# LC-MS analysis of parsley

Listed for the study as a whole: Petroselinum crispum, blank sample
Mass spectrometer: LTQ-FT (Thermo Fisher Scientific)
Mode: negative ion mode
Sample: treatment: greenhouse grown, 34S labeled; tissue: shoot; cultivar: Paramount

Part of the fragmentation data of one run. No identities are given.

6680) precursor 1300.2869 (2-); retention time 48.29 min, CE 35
579.1265; 37
604.8611; 55
606.1517; 100

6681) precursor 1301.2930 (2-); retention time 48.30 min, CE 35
473.3072; 4
474.2566; 2
563.4373; 5
605.1511; 100
606.1803; 97
647.4712; 2
648.7573; 3
649.6692; 7
1211.0842; 2
1211.7314; 5
1255.4232; 8
1256.1406; 3

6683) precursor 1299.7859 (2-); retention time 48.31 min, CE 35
472.9420; 1
605.2984; 100
648.8666; 4
1253.7922; 1
1254.9613; 2

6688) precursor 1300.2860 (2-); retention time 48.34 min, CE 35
605.1793; 100
606.3159; 8
648.4758; 1
649.0968; 4
992.4512; 2
1210.7429; 4
1254.5502; 2

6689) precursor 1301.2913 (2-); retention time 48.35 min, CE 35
473.2982; 2
563.2739; 1
564.2759; 1
605.1835; 100
606.1570; 90
648.6195; 4
649.2412; 1
649.9367; 5
1211.0999; 3
1211.7040; 7
1255.6919; 6

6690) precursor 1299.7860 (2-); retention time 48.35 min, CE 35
473.2108; 3
563.1580; 2
605.1987; 100
648.1442; 1
648.9226; 4
1210.2833; 3
1210.9247; 3
1254.7792; 3

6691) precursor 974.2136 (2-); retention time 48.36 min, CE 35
798.6042; 100

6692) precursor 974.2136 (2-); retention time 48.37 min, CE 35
459.0213; 35
636.2278; 23
667.7559; 32
799.3940; 37
814.6091; 27
931.4470; 100

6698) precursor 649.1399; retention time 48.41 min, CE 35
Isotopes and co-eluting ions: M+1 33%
480.2446; 14
487.0291; 9
605.2379; 100

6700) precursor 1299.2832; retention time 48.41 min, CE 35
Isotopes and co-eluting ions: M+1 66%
473.1303; 3
563.3695; 2
564.3749; 1
605.1564; 100
606.2125; 87
648.8407; 4
649.8326; 6
1211.6779; 8
1213.8604; 1
1255.3025; 3
1255.9197; 4

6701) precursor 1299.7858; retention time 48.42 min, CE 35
473.0764; 3
563.1926; 2
605.1838; 100
648.9997; 2
1210.7064; 6
1254.3815; 3
1255.0269; 1

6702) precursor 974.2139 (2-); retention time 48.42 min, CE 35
625.2495; 100

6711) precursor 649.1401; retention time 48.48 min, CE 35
605.3143; 100

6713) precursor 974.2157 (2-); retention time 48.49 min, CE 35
955.4106; 100

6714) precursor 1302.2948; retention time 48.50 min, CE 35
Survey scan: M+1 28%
1255.9666; 100

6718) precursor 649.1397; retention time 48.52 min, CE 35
589.0778; 13
605.1951; 100

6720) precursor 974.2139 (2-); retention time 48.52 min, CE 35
811.5963; 61
953.9105; 100

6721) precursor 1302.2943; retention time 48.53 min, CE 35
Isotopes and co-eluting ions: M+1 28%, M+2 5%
605.3627; 89
607.4427; 100

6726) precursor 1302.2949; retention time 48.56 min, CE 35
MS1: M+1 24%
547.4379; 100
606.2720; 46
1213.8618; 34

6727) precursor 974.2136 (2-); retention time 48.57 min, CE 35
625.4662; 59
824.6868; 100

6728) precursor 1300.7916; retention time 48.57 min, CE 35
473.2621; 2
474.2209; 1
545.3576; 1
563.2514; 3
564.2296; 2
605.1479; 100
606.1891; 91
648.6987; 4
649.9164; 4
1210.3844; 1
1211.7380; 9
1255.6517; 6

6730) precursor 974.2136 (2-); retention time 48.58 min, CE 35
625.4372; 100
626.5361; 79
813.5878; 34

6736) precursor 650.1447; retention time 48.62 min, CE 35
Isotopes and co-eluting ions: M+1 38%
401.2622; 3
492.2006; 2
504.5911; 1
563.6472; 2
589.4142; 3
590.6537; 3
606.2651; 100
607.3635; 2
614.3675; 3
632.2935; 3

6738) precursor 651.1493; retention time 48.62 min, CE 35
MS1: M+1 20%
315.0088; 25
416.4716; 6
468.3372; 2
475.3492; 100
519.4061; 7
549.5993; 5
559.5221; 4
564.2300; 6
606.1763; 3
607.1186; 12
608.4034; 9
633.3642; 24

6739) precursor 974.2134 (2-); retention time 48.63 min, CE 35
625.3642; 100
957.0731; 64

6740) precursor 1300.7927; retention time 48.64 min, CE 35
473.2169; 2
474.2134; 1
545.2003; 1
563.2234; 3
564.3676; 3
605.1621; 100
606.1841; 96
648.7563; 4
649.8401; 6
1211.0217; 3
1211.7091; 7
1255.2058; 2
1255.9080; 7

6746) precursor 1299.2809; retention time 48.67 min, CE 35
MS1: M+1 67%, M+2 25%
563.4397; 100
604.7070; 69
605.4182; 38

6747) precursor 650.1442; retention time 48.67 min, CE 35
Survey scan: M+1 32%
417.3982; 4
444.5074; 5
467.4153; 4
470.4175; 7
483.9619; 3
494.8748; 4
574.8238; 9
605.3896; 27
606.4179; 100
632.2588; 13

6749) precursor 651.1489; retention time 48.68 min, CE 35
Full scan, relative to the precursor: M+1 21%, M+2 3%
315.3239; 14
356.2610; 7
357.2039; 9
379.3540; 7
475.3711; 68
491.7172; 8
518.3539; 7
565.3956; 9
572.5411; 14
590.4330; 11
606.2001; 8
607.3089; 100
632.4924; 20
633.2233; 32

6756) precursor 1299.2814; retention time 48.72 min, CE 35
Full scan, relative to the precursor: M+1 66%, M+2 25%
473.6893; 40
605.1617; 100

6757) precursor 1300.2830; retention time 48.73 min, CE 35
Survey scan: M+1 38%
604.8361; 81
648.8776; 22
1212.0153; 100
1279.8983; 66

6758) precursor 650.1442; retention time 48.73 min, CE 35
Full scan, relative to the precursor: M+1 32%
293.2945; 12
367.3417; 8
380.2365; 11
487.1849; 10
488.2316; 6
525.3026; 5
548.4042; 12
555.3265; 11
588.1839; 5
589.9631; 12
604.3949; 16
605.4363; 34
606.2518; 100
631.1750; 22

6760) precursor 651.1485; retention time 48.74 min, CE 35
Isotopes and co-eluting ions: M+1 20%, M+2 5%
298.9021; 23
314.3300; 13
315.2885; 37
357.0488; 13
394.2494; 9
399.4504; 15
475.2086; 100
492.5574; 12
505.0631; 10
531.6096; 12
543.5236; 8
606.3790; 51
614.4344; 12
633.3178; 39

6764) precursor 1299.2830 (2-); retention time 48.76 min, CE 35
605.3528; 100

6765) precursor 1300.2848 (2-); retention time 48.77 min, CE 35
605.0583; 100
1279.8516; 31

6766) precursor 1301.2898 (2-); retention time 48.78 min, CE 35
473.8560; 2
545.2374; 1
563.3158; 4
564.2644; 2
605.2406; 100
606.2894; 87
648.7849; 4
649.7758; 4
1211.5183; 7
1255.0298; 3
1255.7781; 8

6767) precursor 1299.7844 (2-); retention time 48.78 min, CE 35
473.1190; 2
563.3169; 3
605.1723; 100
648.8845; 3
1210.5986; 3
1254.8364; 3

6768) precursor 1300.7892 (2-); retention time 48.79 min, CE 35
473.1781; 2
474.2810; 1
545.3605; 2
563.2612; 4
564.2413; 3
605.1429; 100
606.1794; 88
648.1382; 1
648.9261; 6
649.8711; 4
1210.9474; 2
1211.7485; 8
1255.7900; 6

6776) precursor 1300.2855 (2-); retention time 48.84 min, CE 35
455.2795; 1
563.2961; 3
605.1631; 100
648.3567; 5
649.1036; 4
1210.6646; 6
1254.7024; 4

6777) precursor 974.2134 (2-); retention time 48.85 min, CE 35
625.4543; 81
813.5928; 100
897.0036; 38
915.1275; 71
930.6165; 47
937.8327; 52

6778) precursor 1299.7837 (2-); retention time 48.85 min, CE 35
473.1506; 1
563.2475; 3
605.1678; 100
648.8918; 3
1210.7935; 4
1254.7366; 4

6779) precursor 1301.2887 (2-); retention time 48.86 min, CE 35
474.3125; 4
563.5358; 2
605.1958; 100
606.2266; 79
648.4128; 4
649.2462; 5
1033.3124; 1
1211.8381; 10
1255.7495; 8
1257.2354; 1

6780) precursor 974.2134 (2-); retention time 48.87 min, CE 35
349.1281; 100
513.1740; 66
535.8062; 35
607.1811; 83
625.2087; 56
799.2572; 46
925.4754; 87
957.5413; 57
958.6108; 35

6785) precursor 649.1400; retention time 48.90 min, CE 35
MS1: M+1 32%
335.1391; 3
337.1994; 2
472.3055; 3
473.6946; 4
486.4626; 2
505.5553; 2
526.5956; 3
530.5172; 2
561.2621; 3
562.6390; 3
605.2686; 100
613.1015; 3
619.2679; 5
631.0543; 41

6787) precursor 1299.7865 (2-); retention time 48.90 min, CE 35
473.3405; 1
563.2003; 2
605.2325; 100
649.0046; 4
1210.8750; 3
1254.7576; 4

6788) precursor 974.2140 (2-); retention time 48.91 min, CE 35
447.0569; 100
772.7797; 89
873.1263; 71
955.7117; 55

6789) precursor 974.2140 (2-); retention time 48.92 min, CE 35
475.3444; 38
513.4338; 15
587.0778; 42
607.5497; 100
623.3120; 24
625.4325; 39
953.7729; 36
957.6778; 16

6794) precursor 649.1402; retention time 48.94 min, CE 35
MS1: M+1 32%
417.0563; 2
462.2285; 3
473.4581; 6
505.2062; 8
507.9040; 2
511.8167; 2
541.3980; 3
545.3389; 3
556.3720; 2
587.3948; 4
605.2653; 100
619.1578; 6
630.2226; 2
631.2052; 34

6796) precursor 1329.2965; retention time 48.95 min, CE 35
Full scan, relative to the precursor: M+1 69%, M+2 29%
635.3981; 68
693.3712; 34
765.0958; 59
842.6432; 25
843.5021; 62
906.5087; 47
978.5074; 100

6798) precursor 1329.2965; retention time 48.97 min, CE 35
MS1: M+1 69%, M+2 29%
503.1610; 2
575.1586; 1
593.3594; 5
605.1354; 61
605.7892; 1
635.1722; 100
648.5720; 3
678.6802; 8
1240.5848; 4
1284.5067; 3
1293.2593; 2

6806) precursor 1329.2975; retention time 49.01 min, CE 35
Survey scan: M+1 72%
605.4059; 50
635.3663; 100
958.5865; 39
1004.3890; 61
1106.6344; 70

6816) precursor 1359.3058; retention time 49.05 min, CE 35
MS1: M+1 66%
1284.2922; 100

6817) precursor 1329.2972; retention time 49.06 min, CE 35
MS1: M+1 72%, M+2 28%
629.2773; 54
679.2234; 100

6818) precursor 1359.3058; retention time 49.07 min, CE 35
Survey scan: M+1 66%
521.6129; 100
886.4514; 87

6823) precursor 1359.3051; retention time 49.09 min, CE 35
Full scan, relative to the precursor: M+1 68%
1138.4758; 100

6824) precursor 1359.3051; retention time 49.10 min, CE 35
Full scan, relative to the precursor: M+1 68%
522.1581; 64
1216.4130; 100

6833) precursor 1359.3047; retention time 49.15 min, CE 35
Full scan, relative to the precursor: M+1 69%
1029.4023; 100
1032.4800; 91
1171.4314; 45

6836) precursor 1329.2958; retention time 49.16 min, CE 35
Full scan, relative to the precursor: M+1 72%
605.2319; 73
635.0265; 100
1075.2847; 12

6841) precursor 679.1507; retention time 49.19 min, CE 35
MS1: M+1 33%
367.7193; 1
432.3438; 2
503.3049; 5
504.3223; 3
633.3000; 2
635.1705; 100
636.2009; 70
661.5369; 1

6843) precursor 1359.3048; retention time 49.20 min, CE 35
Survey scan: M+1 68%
575.1287; 2
576.2995; 2
593.2186; 6
594.2565; 4
635.1891; 100
636.1777; 92
678.2876; 2
678.9528; 18
679.9042; 14
1271.4097; 3
1272.0713; 1
1315.3264; 3

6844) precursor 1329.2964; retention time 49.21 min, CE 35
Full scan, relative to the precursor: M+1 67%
505.1380; 6
563.2385; 27
605.2842; 79
635.1459; 100
649.3895; 5
825.2079; 8
1154.6844; 6
1182.7920; 20
1188.5640; 10
1286.2263; 7

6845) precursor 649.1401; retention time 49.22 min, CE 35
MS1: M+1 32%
299.6711; 13
336.2107; 8
473.3679; 34
474.5165; 29
487.5508; 12
490.2558; 14
517.4764; 11
547.4250; 10
548.3995; 11
589.4297; 19
608.2122; 9
613.2591; 15
631.1319; 100
632.7496; 9

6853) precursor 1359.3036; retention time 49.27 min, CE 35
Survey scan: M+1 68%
575.3364; 1
593.2131; 3
594.1731; 4
635.1401; 100
636.2047; 82
678.8889; 36
679.8947; 34
1271.6184; 1
1315.6001; 1

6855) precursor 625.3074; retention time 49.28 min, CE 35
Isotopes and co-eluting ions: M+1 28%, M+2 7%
287.3042; 2
431.4390; 4
449.3699; 100
563.3004; 11
581.3807; 3
607.4091; 13

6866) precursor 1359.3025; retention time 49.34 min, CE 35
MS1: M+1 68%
593.1696; 1
635.1794; 100
636.1688; 83
678.9211; 39
679.8849; 40

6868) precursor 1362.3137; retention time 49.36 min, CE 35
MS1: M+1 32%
1200.2839; 26
1341.9174; 100

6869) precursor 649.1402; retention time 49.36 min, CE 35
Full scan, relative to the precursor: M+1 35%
299.2559; 76
315.1992; 13
396.7897; 11
473.3507; 49
492.1316; 72
517.3734; 48
519.4914; 37
559.3893; 18
587.3084; 43
590.4194; 15
604.0959; 43
607.1912; 100
613.3210; 15
630.8706; 82

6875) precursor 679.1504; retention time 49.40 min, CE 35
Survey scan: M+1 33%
635.1420; 100

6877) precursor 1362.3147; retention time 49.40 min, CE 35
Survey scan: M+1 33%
1187.8706; 100

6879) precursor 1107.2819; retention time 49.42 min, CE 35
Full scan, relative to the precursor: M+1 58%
845.0529; 30
901.3785; 36
930.8074; 19
1063.1361; 100
1086.8413; 70

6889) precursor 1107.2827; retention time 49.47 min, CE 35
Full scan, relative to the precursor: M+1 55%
585.1377; 30
731.0458; 45
848.3385; 20
931.6757; 29
944.3289; 12
1065.6399; 71
1067.2651; 43
1086.8876; 100

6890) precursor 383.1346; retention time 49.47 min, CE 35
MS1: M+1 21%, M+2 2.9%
164.0333; 23
179.0741; 100

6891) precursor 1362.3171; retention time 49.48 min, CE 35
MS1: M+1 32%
1332.2163; 100
1341.7472; 32

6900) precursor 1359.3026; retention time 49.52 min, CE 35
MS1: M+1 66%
635.1227; 100

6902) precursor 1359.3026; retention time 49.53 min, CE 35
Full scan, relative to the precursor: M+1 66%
593.2532; 1
635.1781; 100
678.6877; 47
1278.0334; 1

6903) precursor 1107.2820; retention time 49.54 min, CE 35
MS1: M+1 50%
472.8847; 22
829.7445; 23
927.3534; 52
1016.1860; 27
1029.5762; 23
1086.9263; 100

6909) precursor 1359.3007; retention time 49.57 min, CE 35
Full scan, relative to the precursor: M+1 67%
669.0697; 100
1152.1733; 40

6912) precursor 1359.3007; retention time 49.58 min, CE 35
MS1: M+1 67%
575.3076; 7
593.3092; 9
635.2166; 100
678.1413; 4
678.8267; 24

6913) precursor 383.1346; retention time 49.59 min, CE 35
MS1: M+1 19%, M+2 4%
164.0221; 26
179.0129; 100

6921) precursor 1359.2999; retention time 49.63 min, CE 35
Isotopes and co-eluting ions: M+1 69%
491.3933; 100
1340.2046; 48

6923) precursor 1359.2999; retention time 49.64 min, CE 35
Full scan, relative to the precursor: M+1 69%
574.7191; 2
575.3466; 11
593.2792; 8
635.1184; 100
678.7565; 27
679.3608; 3
1300.4373; 1
1326.8126; 5
1340.1107; 2

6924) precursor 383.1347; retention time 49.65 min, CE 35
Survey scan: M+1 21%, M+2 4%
163.9801; 26
178.9891; 100

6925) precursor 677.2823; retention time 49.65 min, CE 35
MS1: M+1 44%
488.3172; 1
520.2936; 6
541.4576; 3
583.3065; 2
585.3671; 18
601.4225; 2
617.2339; 65
627.2750; 15
645.2545; 100
659.2908; 19

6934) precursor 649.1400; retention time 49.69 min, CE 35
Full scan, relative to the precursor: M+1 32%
472.3129; 18
473.3436; 31
487.2469; 10
524.9935; 14
547.4393; 11
587.4687; 24
588.3962; 43
589.1951; 91
605.2677; 62
606.5939; 38
607.3873; 47
613.3322; 28
630.2532; 21
631.2198; 100

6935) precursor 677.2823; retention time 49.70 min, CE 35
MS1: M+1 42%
488.2734; 1
520.2014; 6
541.4102; 2
583.2944; 2
584.8008; 2
585.4161; 17
600.3297; 1
601.3026; 2
617.2820; 64
627.3723; 14
645.2779; 100
659.3050; 21

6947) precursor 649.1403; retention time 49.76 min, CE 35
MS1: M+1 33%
315.1372; 3
423.4803; 3
473.2380; 15
487.3364; 6
547.3651; 3
587.1559; 6
588.2625; 24
589.2556; 100
605.0406; 6
606.1041; 20
607.2468; 38
613.2067; 10
630.5565; 6
631.3917; 13

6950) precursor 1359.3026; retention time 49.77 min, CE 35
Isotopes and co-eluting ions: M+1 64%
575.1124; 13
576.1327; 10
593.1232; 14
594.1689; 11
635.1072; 100
636.1022; 86
678.1887; 2
678.8657; 10
679.8806; 12
1271.2560; 2
1315.5476; 2

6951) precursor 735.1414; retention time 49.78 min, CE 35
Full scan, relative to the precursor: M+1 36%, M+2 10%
269.0193; 7
360.3751; 5
465.2569; 5
558.3792; 7
559.2959; 6
563.1677; 16
591.2912; 11
647.2296; 100
649.1743; 51
672.9051; 6
691.1818; 50
704.3704; 9
716.2316; 6
717.4824; 12

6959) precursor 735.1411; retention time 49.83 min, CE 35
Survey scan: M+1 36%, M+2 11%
587.2266; 2
647.1724; 100
690.9095; 1

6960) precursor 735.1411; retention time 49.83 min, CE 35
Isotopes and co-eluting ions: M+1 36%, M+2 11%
591.3001; 1
592.1948; 1
606.1608; 1
647.3467; 17
648.1550; 100
650.2412; 1
691.8710; 2
714.0021; 2
717.6379; 2

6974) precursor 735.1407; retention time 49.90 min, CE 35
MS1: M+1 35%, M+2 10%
587.2499; 2
647.1944; 100
690.6219; 1
